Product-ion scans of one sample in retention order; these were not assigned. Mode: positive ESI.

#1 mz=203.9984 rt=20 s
96.9636=6
98.9796=5
119.9791=5
121.9684=100
123.9670=26
131.9626=5
139.0243=14
150.9729=6
158.9662=11
163.0236=6
163.9747=6
176.9728=6
181.0316=13
181.9799=8

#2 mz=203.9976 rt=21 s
121.0123=4
121.9687=100
122.9701=5
123.9655=21
139.0192=8
158.9637=13
176.9732=4
181.0301=11
181.9809=5

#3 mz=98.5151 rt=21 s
84.0104=51
87.1200=76
88.0052=46
88.9510=37
90.9472=100
93.0105=54
94.0165=49
95.0143=39
96.0092=39

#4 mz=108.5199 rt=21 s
84.0061=12
87.0069=57
88.9523=11
93.0570=20
93.1172=9
95.0759=8
96.0120=100
97.0112=22
101.0222=9
104.0212=23
105.0148=4

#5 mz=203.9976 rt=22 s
121.9686=100
123.9663=22
137.0337=5
158.9657=14
163.9715=4
176.9734=9
181.0314=16
181.9832=9

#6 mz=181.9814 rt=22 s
79.0595=26
91.0243=20
108.9597=23
116.9888=51
117.0730=29
121.9699=24
134.9977=100
151.0411=22
153.0089=85
154.9623=18
158.9632=50
163.0174=18
176.9817=27
178.9647=18

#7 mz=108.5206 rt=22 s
79.0569=11
81.0725=12
86.0093=24
87.0080=33
88.9541=12
90.9501=34
93.0119=16
96.0120=100
104.0011=15
104.0191=16
105.0163=13
106.0081=16
106.9638=10
107.0154=11

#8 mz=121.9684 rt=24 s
78.0369=9
80.0525=68
80.9420=12
90.9507=24
92.9029=11
93.0265=17
95.0122=10
96.0485=18
97.0104=16
98.9542=7
99.0075=11
105.0714=14
114.9593=9
121.9690=100

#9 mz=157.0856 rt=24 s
88.9693=23
90.9504=40
97.0241=8
98.9787=9
108.9608=55
116.9740=12
116.9896=14
126.9709=10
131.0181=8
132.9617=23
134.9984=29
142.9530=10
150.9702=100
153.0100=39

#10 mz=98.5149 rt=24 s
74.9803=8
84.0049=8
86.0127=9
87.0095=19
89.9457=4
90.9303=5
90.9497=8
93.0102=15
96.0121=100
97.0085=6

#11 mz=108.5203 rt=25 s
78.0018=4
81.0695=8
84.0085=13
86.0089=12
90.9521=13
93.0103=12
95.0157=8
96.0128=100
96.0673=12
96.1178=9
100.0328=10
105.0190=17
106.0171=10
106.0502=8

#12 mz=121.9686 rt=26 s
80.0540=43
88.0250=11
88.9952=13
89.9558=9
94.9509=14
96.0451=22
97.0117=20
98.9516=20
107.0102=16
108.9605=16
117.0737=10
118.0147=15
118.9699=10
121.9677=100

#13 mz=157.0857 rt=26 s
88.9708=79
90.9500=69
92.9497=22
97.0090=16
98.9760=38
106.9807=47
108.9600=89
116.9883=32
126.9707=32
132.9597=18
135.0015=25
150.9706=100
151.9668=21
153.0120=25

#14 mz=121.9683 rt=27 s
80.0148=11
80.0547=15
80.9402=11
88.0262=11
90.9493=10
93.0685=15
95.0540=9
96.0267=11
97.0106=33
98.9540=34
105.0737=16
106.0772=10
108.9598=15
121.9677=100

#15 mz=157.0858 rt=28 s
88.9732=23
90.9495=62
92.9534=16
93.9566=10
100.9452=12
106.9783=11
108.9607=100
116.9740=27
126.9739=22
132.9622=12
133.9610=11
134.9999=33
150.9713=83
153.0088=57

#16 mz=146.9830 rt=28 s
87.0041=10
90.9524=14
97.0086=49
97.0272=10
98.0997=11
99.0080=23
113.9685=13
117.0197=12
123.9662=100
124.0155=14
124.9741=10
127.0338=12
130.0404=13
141.0128=27

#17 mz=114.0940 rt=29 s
86.0626=12
88.9533=3
90.9497=71
91.9979=4
97.0664=4
99.0225=5
100.9462=3
108.0153=21
108.9617=60
108.9956=5
109.9621=10
110.9559=4
114.0940=100

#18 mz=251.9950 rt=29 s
90.9510=18
95.0886=18
148.9784=34
150.9689=14
186.9382=20
203.9416=100
204.9484=71
206.9481=13
207.9873=10
222.9603=11
228.9474=15
229.9473=10
234.9571=17
245.9545=10

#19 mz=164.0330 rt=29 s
78.9552=26
97.0108=53
105.0395=18
119.0315=13
121.9700=23
123.0092=17
123.9670=46
139.0222=100
140.9552=15
141.0210=26
142.0264=17
158.9693=19
159.0277=14
164.0307=21

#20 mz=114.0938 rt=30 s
83.0633=5
85.0911=6
86.0639=46
89.9542=7
90.9508=67
91.9520=11
92.9484=6
95.0201=6
99.0275=10
100.9431=6
108.0300=6
108.9615=52
110.9612=5
114.0930=100

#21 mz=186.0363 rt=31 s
84.9622=14
97.0108=29
98.9778=9
116.9812=7
119.0310=10
121.0104=21
134.9983=11
137.0402=12
139.0198=100
153.0095=8
157.0271=7
163.0206=29
164.0253=10
181.0303=62

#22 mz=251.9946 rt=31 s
87.0477=9
105.0427=6
136.9558=6
143.0903=7
162.1135=6
166.9840=9
174.9902=8
185.9313=8
186.9377=11
203.9399=100
204.9494=67
227.9442=9
229.9331=10
245.9482=10

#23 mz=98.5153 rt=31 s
74.9764=9
84.0043=8
86.0088=19
87.0070=15
90.9490=26
93.0101=9
96.0121=100
97.0082=20

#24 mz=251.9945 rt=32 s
81.0769=10
105.0374=10
108.9605=24
119.0040=11
150.9700=11
166.9854=16
168.9285=25
186.9345=32
188.9255=9
203.9408=93
204.9476=100
205.9473=11
227.9415=24
228.9431=17

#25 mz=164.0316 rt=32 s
78.9549=37
80.9509=17
97.0107=56
105.0352=14
119.9835=15
121.0097=25
121.9686=42
123.9644=20
137.0359=34
139.0197=100
140.0230=27
141.0159=27
146.0212=16
158.9638=38

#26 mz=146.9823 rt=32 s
88.9541=9
93.0728=11
97.0097=33
105.0727=10
110.0302=10
114.0252=10
115.0184=10
118.0653=9
119.0950=11
121.9648=10
123.9665=100
139.0184=9
141.0170=14
142.0199=11

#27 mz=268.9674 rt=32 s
97.0718=11
102.9715=12
114.0951=9
132.9615=16
150.9709=12
185.9589=11
186.9346=12
200.9989=11
203.9386=64
204.9460=100
219.9382=10
224.9816=12
227.9355=17
263.9278=9

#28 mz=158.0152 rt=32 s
90.9509=13
92.9487=14
96.0935=7
98.9789=20
100.9649=7
108.9674=7
116.9876=37
120.9591=9
126.9749=9
131.0891=8
134.9615=7
134.9968=36
151.9642=7
153.0093=100

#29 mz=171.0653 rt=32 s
88.9546=27
91.0570=13
106.9680=12
107.9617=11
115.0546=15
121.0086=18
125.0618=12
131.9633=16
139.0202=100
148.9757=39
150.9698=18
167.0136=45
167.9520=14
171.0623=21

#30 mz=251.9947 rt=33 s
90.9519=15
105.0733=20
148.9761=13
150.9720=20
166.9929=10
167.9138=8
168.9324=11
185.9305=11
186.9374=30
203.9411=82
204.9485=100
227.9410=28
245.9561=8
249.1035=7

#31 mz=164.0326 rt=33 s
78.9555=43
80.9497=7
96.9671=14
97.0116=52
105.0372=15
110.0112=8
116.9709=9
121.9695=60
122.9714=11
137.0379=14
139.0212=100
140.0225=11
141.0190=21
158.9611=13

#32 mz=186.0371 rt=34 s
78.9969=7
84.9626=6
97.0098=12
98.9786=6
116.9882=11
119.0303=11
121.0092=8
134.9978=9
137.0409=13
139.0208=100
153.0085=9
157.0351=7
163.0217=14
181.0325=47

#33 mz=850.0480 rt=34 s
155.9868=7
175.9907=16
182.9738=6
245.9387=22
247.9369=7
299.9258=6
319.9332=11
451.9576=12
563.9741=11
675.9797=14
693.9828=6
807.9972=100
808.9993=16
850.0440=9

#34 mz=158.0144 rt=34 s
74.9398=10
79.0593=8
81.0705=8
97.1036=37
98.9747=22
107.9856=9
108.9587=10
116.9885=34
123.0654=7
133.0710=9
135.0006=53
143.0147=9
150.9775=8
153.0094=100

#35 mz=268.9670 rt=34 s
81.0577=13
124.9569=15
151.0192=16
168.9891=14
185.9267=17
186.9383=17
194.9602=13
203.9391=70
204.9455=100
226.9556=23
227.9357=19
227.9897=13
228.9497=14
244.9966=14

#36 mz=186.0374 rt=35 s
82.9507=7
84.9622=9
97.0104=33
98.9774=7
116.9743=11
119.0311=12
121.0091=19
137.0372=7
138.9923=7
139.0204=100
153.0092=20
163.0217=19
164.0353=7
181.0306=68

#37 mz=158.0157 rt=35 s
74.9370=11
85.0299=14
90.9489=42
92.9527=10
98.9457=8
98.9768=24
103.0269=8
108.9606=19
113.0390=9
116.9759=12
116.9880=23
124.0127=9
135.0001=66
153.0087=100

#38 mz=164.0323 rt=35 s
79.0001=21
81.0344=8
95.0489=12
97.0093=46
99.0040=10
105.0456=18
119.0258=8
121.0089=12
121.9686=23
122.9504=9
137.0403=25
139.0205=100
141.0211=17
158.9681=34

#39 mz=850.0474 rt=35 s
175.9878=7
243.9453=6
245.9353=11
247.9343=7
299.9287=7
319.9404=6
411.9431=6
471.9515=7
563.9805=7
655.9849=6
675.9872=14
808.0006=100
809.0007=16
850.0469=5

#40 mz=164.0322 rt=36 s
78.9560=10
90.9516=13
97.0099=50
105.0345=24
108.9595=11
121.9694=45
123.9678=16
133.9680=8
137.0354=19
139.0215=100
141.0172=22
142.0261=9
158.9627=21
164.0307=8

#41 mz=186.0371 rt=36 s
82.9499=7
84.9638=12
97.0103=41
98.9782=10
116.9890=6
119.0303=11
121.0119=22
134.9985=17
137.0428=17
139.0196=100
153.0081=11
163.0210=35
181.0311=65
182.0359=9

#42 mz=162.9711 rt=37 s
78.9543=12
78.9997=14
97.0093=73
102.9985=13
105.0366=16
106.0386=11
119.0230=11
121.9694=59
137.0217=12
137.0421=27
139.0205=100
141.0160=10
157.0323=14
158.9647=32

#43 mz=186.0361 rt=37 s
78.9997=8
84.9631=8
90.9504=6
97.0101=11
98.9785=10
116.9884=10
120.9835=13
121.0103=31
135.0002=11
137.0418=27
139.0216=100
145.0096=8
163.0194=34
181.0318=52

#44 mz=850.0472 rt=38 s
101.9941=5
198.0101=5
236.9622=6
243.9418=6
245.9395=12
319.9297=9
337.9402=5
339.9418=5
543.9570=5
583.9675=5
675.9861=9
808.0024=100
808.9926=16
810.0013=5

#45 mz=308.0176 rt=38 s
81.0723=15
90.9497=23
123.9445=14
136.9555=14
168.9863=30
186.9365=17
203.9393=14
204.9475=18
222.9780=45
223.9805=62
224.9807=100
263.9018=17
264.9842=15
266.9908=17

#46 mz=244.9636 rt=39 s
90.9496=100
97.0127=26
108.9588=49
116.9864=20
123.9665=12
146.9845=15
149.9730=15
150.9721=25
167.9772=23
168.9845=22
181.0281=22
184.9356=15
203.9457=18
243.1391=13

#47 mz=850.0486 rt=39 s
92.0342=5
175.9888=6
230.9286=5
245.9372=14
299.9302=4
471.9619=4
563.9709=4
675.9797=6
695.9896=5
808.0021=100
809.0033=13
810.0140=5
850.0477=10

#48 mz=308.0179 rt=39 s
116.9904=13
134.9963=14
148.9767=12
204.9484=10
221.8767=10
222.9779=56
223.9265=9
223.9802=31
224.9816=100
240.9132=13
264.9876=23
265.9935=18
266.0438=9
266.9922=43

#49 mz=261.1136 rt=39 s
98.9786=32
116.9883=76
128.9708=10
134.9983=100
150.9689=26
153.0099=50
158.9589=10
171.0225=18
172.9519=11
176.0263=11
177.0092=12
195.0241=12
205.0376=10
210.9919=10

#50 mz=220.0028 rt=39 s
87.9745=8
90.9491=9
91.0551=15
98.9779=28
108.9605=10
116.9929=19
132.9636=11
134.9971=49
139.0168=11
150.9682=12
153.0107=100
154.0125=14
160.0628=9
179.0038=8

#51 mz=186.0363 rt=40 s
78.9986=5
85.0323=7
93.0229=4
97.0092=11
98.9748=5
119.0312=7
121.0114=15
134.9983=12
137.0432=15
139.0207=100
153.0107=16
163.0214=28
180.9923=4
181.0313=41

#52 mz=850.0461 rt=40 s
182.9720=9
185.9516=8
201.9622=7
243.9469=8
245.9386=16
254.9708=9
299.9304=9
319.9391=8
655.9756=9
675.9870=21
693.9933=8
808.0040=100
808.9963=16
850.0394=8

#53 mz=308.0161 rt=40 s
81.0773=8
108.9616=13
150.9722=12
168.9749=9
201.0468=9
202.9612=8
203.9420=14
204.9497=24
208.9702=12
222.9757=32
223.9811=61
224.9816=100
265.9890=10
266.9854=17

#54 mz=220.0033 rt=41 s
90.9488=33
98.9788=27
107.0900=8
108.9598=22
115.0577=11
116.9891=31
123.9660=8
125.9636=8
134.9992=74
136.9582=9
139.0203=8
150.9678=10
153.0092=100
181.0424=9

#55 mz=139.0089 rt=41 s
90.9492=15
93.0732=20
95.0495=19
96.9971=30
97.0669=22
98.9778=26
106.9670=21
114.9522=12
115.0057=17
116.0133=14
116.9855=60
133.9802=15
135.0001=100
139.0080=27

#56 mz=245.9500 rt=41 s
84.9621=32
90.9494=100
98.9777=25
125.9672=32
126.9679=27
131.9524=28
131.9781=26
142.9541=26
150.9712=25
167.9737=39
181.0272=26
203.9429=48
226.9672=29
227.9382=35

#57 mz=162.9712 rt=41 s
80.9333=10
83.0797=8
86.0149=9
97.0102=91
105.0366=19
121.0105=24
121.9704=50
123.9705=12
137.0420=25
139.0196=100
141.0169=20
145.0700=11
153.0103=15
158.9668=9

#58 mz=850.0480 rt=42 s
175.9904=13
232.9253=12
245.9402=21
266.9340=14
299.9254=15
319.9401=12
359.9485=12
451.9504=12
543.9760=9
563.9670=10
675.9769=13
808.0004=100
809.0024=19
850.0451=19

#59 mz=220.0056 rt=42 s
87.9640=10
90.9505=16
91.0566=36
98.9792=48
108.9615=19
116.9878=33
134.9989=86
137.0341=15
139.0205=15
150.9707=20
153.0097=100
167.9763=14
171.0202=20
177.9887=14

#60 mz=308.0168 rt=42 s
150.9722=8
158.9954=8
167.9749=8
168.9799=13
169.0276=7
188.9420=7
202.9554=8
203.9412=15
204.9503=12
222.9783=29
223.9796=33
224.9818=100
226.9627=8
228.9511=9

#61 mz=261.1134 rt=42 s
98.9789=76
116.9873=48
118.9738=12
121.9693=11
134.9066=11
134.9990=100
149.9674=18
150.9717=48
153.0098=84
166.9864=11
171.0197=17
174.9831=11
199.9977=10
261.1147=17

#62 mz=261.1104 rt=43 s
90.9497=11
91.0593=6
95.0890=8
98.9787=56
108.9598=10
116.9882=67
134.9995=67
137.0325=15
150.9729=10
153.0089=100
154.0145=7
167.9714=8
178.9191=15
218.9884=9

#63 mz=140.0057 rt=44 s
78.9860=15
81.0725=18
85.9514=16
95.0641=20
95.0905=26
96.9981=62
98.9774=60
115.0073=21
115.9673=23
116.9869=71
125.0280=11
125.9534=15
134.9788=11
135.0004=100

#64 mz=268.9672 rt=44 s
82.9526=6
123.9647=8
134.9985=13
139.0211=11
167.9690=7
168.9245=10
185.9318=7
186.9389=33
202.9542=8
203.9414=86
204.9487=100
224.9781=13
227.9371=28
228.9513=21

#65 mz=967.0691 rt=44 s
149.9466=14
229.8969=12
230.8660=14
239.2359=13
256.0529=16
319.9307=15
321.9368=23
338.9422=12
399.8646=14
675.9731=15
678.9759=18
789.9900=26
922.0131=100
923.0312=39

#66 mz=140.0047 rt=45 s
79.0583=20
80.9425=15
93.0704=16
96.9970=35
98.9785=26
101.0103=15
105.0700=13
115.0101=30
116.9848=71
117.0198=13
117.9541=12
122.9515=11
134.9990=100
136.0018=33

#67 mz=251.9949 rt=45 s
105.0707=11
108.9592=10
150.9716=36
168.9226=9
168.9841=16
185.9294=15
186.9364=27
191.9782=11
203.9415=81
204.9486=100
209.9812=10
227.9421=11
228.9459=13
245.9510=9

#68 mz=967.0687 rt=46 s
185.9460=10
285.9014=11
342.9244=18
391.9393=12
434.9705=11
533.7408=12
562.1163=16
565.9519=18
677.9778=11
691.7904=14
693.7219=10
789.9851=10
922.0064=100
923.0172=22

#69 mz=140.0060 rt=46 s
80.9429=10
82.0583=17
88.9550=25
91.0546=12
97.0106=31
98.9786=53
99.0456=12
110.0355=8
115.0111=33
116.9848=58
120.0110=14
121.0409=12
134.9967=100
137.9594=8

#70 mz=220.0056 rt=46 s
90.9503=8
98.9772=43
107.0897=8
108.9599=11
116.9888=46
117.0737=9
134.9997=78
135.9732=10
136.0010=14
150.9716=12
153.0085=100
168.9793=13
174.9863=9
176.9862=10

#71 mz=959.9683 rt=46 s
180.9759=15
232.9190=14
247.9386=15
270.9369=16
357.9030=13
411.9357=20
440.3836=14
467.9288=22
545.9867=13
629.7621=17
720.0425=15
825.9711=22
957.9903=100
959.9737=19

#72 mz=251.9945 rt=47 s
90.9514=19
98.9792=10
108.9619=23
132.9619=10
150.9731=48
166.9862=11
168.9282=11
168.9814=20
186.9421=13
187.9387=8
203.9407=64
204.9478=100
227.9388=14
234.9504=12

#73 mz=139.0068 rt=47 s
78.9843=11
78.9968=7
79.9584=7
80.0571=12
80.9418=8
82.0704=13
96.9991=45
97.9981=8
98.9522=17
98.9774=22
112.0301=13
115.0057=20
116.9913=38
134.9989=100

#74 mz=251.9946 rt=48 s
90.9510=13
130.9692=12
132.9594=12
148.9773=12
150.9700=63
167.9152=12
168.9259=23
168.9803=33
185.9309=22
186.9372=32
203.9427=68
204.9483=100
205.9439=23
209.9854=32

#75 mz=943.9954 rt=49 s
99.0898=11
132.9876=9
177.1319=14
234.9492=11
301.0694=10
377.8054=10
391.9490=12
470.8707=13
479.7457=11
654.6875=11
664.6236=10
706.7639=10
763.5515=10
943.9954=100

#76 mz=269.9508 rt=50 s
148.9754=13
150.9725=15
168.9321=11
168.9805=17
178.9272=11
186.9379=24
203.9403=100
204.9465=91
205.9458=12
206.9467=12
217.0742=11
227.9409=13
228.9471=42
245.9516=26

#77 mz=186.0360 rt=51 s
84.9608=11
97.0121=28
98.9795=18
116.9889=15
119.0310=13
121.0088=18
135.0010=18
137.0413=25
138.0329=10
139.0204=100
153.0077=22
157.0301=9
163.0208=31
181.0310=58

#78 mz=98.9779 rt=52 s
89.9644=30
90.9504=44
97.0293=57
98.9816=100

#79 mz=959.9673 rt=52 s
82.9931=8
184.9136=8
247.9380=12
270.9260=9
290.7683=8
339.9423=8
462.8514=8
519.6528=7
601.9423=8
605.9932=8
760.2044=8
922.0045=8
957.9983=100
959.9760=18

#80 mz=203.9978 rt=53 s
78.9529=6
97.0108=8
98.9536=5
116.9869=5
121.9688=100
123.9670=27
134.9996=6
137.0382=6
139.0211=14
158.9662=4
163.0226=8
176.9760=6
181.0293=21
181.9807=5

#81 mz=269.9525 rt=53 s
139.0200=7
153.0122=8
168.9299=19
168.9858=16
185.9297=13
186.9368=73
187.9376=7
188.9275=9
203.9389=45
204.9472=100
205.9454=15
227.9344=9
228.9475=15
269.9563=9

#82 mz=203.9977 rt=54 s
98.9773=5
121.9686=100
123.9667=15
135.0012=5
137.0329=5
139.0209=10
153.0103=10
163.0220=4
181.0311=22

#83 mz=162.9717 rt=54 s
79.0010=16
84.9644=8
85.0270=5
97.0104=37
102.9721=8
105.0354=13
119.0296=7
121.0104=38
121.9722=18
137.0411=12
138.0396=6
139.0212=100
153.0101=9
158.9659=13

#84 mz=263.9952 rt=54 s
90.9493=52
132.9600=31
135.0013=37
139.0236=60
149.9621=28
150.9710=100
153.0094=42
163.0226=43
167.9736=48
168.9805=41
181.0349=59
181.9837=31
202.9697=36
222.9789=27

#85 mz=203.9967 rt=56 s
116.9900=4
121.9687=100
123.9664=22
134.9997=5
139.0205=8
150.9710=5
153.0091=7
158.9664=6
163.0216=6
181.0327=18

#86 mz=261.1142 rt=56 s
90.9509=11
98.9772=33
116.9881=55
134.9984=52
150.9742=11
153.0094=100
156.9884=4
170.9957=6
171.0201=16
195.0199=10
261.1115=5

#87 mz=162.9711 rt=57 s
78.9557=18
97.0099=25
102.9745=8
105.0385=5
116.9841=9
120.9827=9
121.0086=25
121.9680=23
137.0421=24
138.0328=7
139.0210=100
140.0245=10
157.0293=7
159.0245=7

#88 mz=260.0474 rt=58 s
98.9773=40
116.9885=67
119.0864=9
132.9613=7
134.9991=78
148.9610=8
150.9702=26
152.9814=6
153.0095=100
159.0020=6
172.9767=8
174.9840=10
195.0185=10
217.0779=6

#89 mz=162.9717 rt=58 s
78.9543=7
78.9993=13
84.9613=8
97.0090=36
121.0123=32
121.9685=23
134.9995=7
137.0417=18
139.0210=100
141.0210=11
145.0119=10
153.0049=8
157.0313=12
158.9680=11

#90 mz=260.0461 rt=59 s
98.9787=36
109.1053=5
116.9882=56
134.9991=55
149.0182=5
150.9723=9
152.9698=7
153.0103=100
159.0021=8
168.9786=8
174.9823=6
176.9883=7
192.9987=5
195.0189=10

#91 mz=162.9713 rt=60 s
78.9541=12
79.0004=19
84.9615=13
97.0097=53
119.0327=14
121.0098=17
121.9679=18
123.9676=18
134.9984=9
137.0430=28
138.9897=12
139.0206=100
153.0139=8
158.9642=8

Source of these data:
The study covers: Mus musculus, Leishmania major
Acquired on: maXis
Data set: Molecular changes associated with cutaneous leishmaniasis
